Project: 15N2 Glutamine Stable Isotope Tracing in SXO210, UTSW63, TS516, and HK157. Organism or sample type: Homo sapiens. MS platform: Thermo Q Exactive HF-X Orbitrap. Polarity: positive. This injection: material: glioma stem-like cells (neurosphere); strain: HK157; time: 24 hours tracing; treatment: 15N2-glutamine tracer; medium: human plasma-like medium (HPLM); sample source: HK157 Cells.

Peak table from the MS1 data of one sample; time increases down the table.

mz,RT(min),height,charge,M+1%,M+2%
242.037,6.52,9.5e4,-,-,-
198.061,6.52,9.1e4,-,-,-
258.011,6.52,8.1e4,-,-,-
188.092,6.52,8.1e4,-,-,-
206.077,6.52,8.0e4,-,-,-
300.860,6.52,7.9e4,-,-,-
157.097,6.52,7.6e4,-,-,-
419.017,6.52,7.4e4,-,-,-
97.076,6.52,6.7e4,-,-,-
252.170,6.52,5.8e4,-,-,-
270.148,6.52,5.6e4,-,-,-
114.893,6.52,5.3e4,-,-,-
103.086,6.52,5.3e4,-,-,-
353.046,6.52,5.1e4,-,-,-
373.064,6.52,4.9e4,-,-,-
337.071,6.52,4.6e4,-,-,-
77.574,6.52,4.3e4,-,-,-
98.060,6.52,4.2e4,-,-,-
224.127,6.52,4.0e4,-,-,-
363.975,6.52,3.3e4,-,-,-
216.001,6.54,1.8e5,-,-,-
186.123,6.54,6.9e4,-,-,-
152.057,6.54,6.1e4,-,-,-
110.071,6.54,5.2e4,-,-,-
80.306,6.54,2.7e4,-,-,-
224.832,6.56,1.7e5,-,-,-
89.034,6.56,6.9e4,-,-,-
74.061,6.56,4.2e4,-,-,-
338.883,6.58,3.3e4,-,-,-
129.066,6.60,6.6e4,-,-,-
320.873,6.60,5.1e4,-,-,-
87.092,6.62,2.9e4,-,-,-
198.160,6.63,1.4e5,-,-,-
399.994,6.63,5.5e4,-,-,-
472.175,6.63,3.7e4,-,-,-
406.003,6.63,3.5e4,-,-,-
145.097,6.63,3.3e4,-,-,-
239.174,6.65,1.4e5,-,-,-
384.021,6.65,1.0e5,-,-,-
103.131,6.65,9.1e4,-,-,-
248.058,6.65,8.7e4,-,-,-
178.122,6.65,8.6e4,-,-,-
185.165,6.65,7.5e4,-,-,-
368.047,6.65,7.3e4,-,-,-
341.028,6.65,5.7e4,-,-,-
494.156,6.65,5.2e4,-,-,-
166.122,6.65,4.4e4,-,-,-
189.073,6.65,4.2e4,-,-,-
237.115,6.65,4.2e4,-,-,-
201.159,6.65,4.1e4,-,-,-
324.096,6.65,3.9e4,-,-,-
543.149,6.67,1.9e5,-,-,-
90.091,6.67,1.3e5,-,-,-
184.144,6.67,1.0e5,-,-,-
115.123,6.67,8.2e4,-,-,-
357.002,6.67,5.6e4,-,-,-
240.103,6.67,5.4e4,-,-,-
84.081,6.67,4.6e4,-,-,-
116.107,6.67,4.6e4,-,-,-
136.112,6.67,3.3e4,-,-,-
387.054,6.67,3.2e4,-,-,-
236.073,6.67,2.7e4,-,-,-
139.123,6.67,2.5e4,-,-,-
419.315,6.67,2.4e4,-,-,-
521.168,6.69,2.9e5,-,-,-
477.204,6.69,2.2e5,-,-,-
559.124,6.69,1.8e5,-,-,-
537.142,6.69,1.4e5,-,-,-
186.995,6.69,1.3e5,-,-,-
336.999,6.69,1.2e5,-,-,-
302.114,6.69,1.1e5,-,-,-
381.046,6.69,1.0e5,-,-,-
323.062,6.69,9.4e4,-,-,-
575.097,6.69,9.1e4,-,-,-
339.036,6.69,8.5e4,-,-,-
389.033,6.69,7.9e4,-,-,-
420.981,6.69,6.3e4,-,-,-
298.154,6.69,6.3e4,-,-,-
426.989,6.69,5.9e4,-,-,-
448.116,6.69,5.4e4,-,-,-
130.050,6.69,5.2e4,-,-,-
128.070,6.69,4.1e4,-,-,-
96.044,6.69,4.0e4,-,-,-
442.962,6.69,3.8e4,-,-,-
150.027,6.69,3.7e4,-,-,-
178.873,6.69,3.5e4,-,-,-
229.154,6.69,2.2e4,-,-,-
365.072,6.71,1.8e5,-,-,-
359.055,6.71,1.1e5,-,-,-
405.007,6.71,9.6e4,-,-,-
318.079,6.71,8.7e4,-,-,-
202.969,6.71,8.4e4,-,-,-
759.265,6.71,7.9e4,-,-,-
257.185,6.71,6.1e4,-,-,-
365.060,6.71,5.2e4,-,-,-
131.118,6.71,4.2e4,-,-,-
144.065,6.71,4.1e4,-,-,-
119.120,6.71,3.8e4,-,-,-
88.021,6.71,3.0e4,-,-,-
321.025,6.73,2.0e5,-,-,-
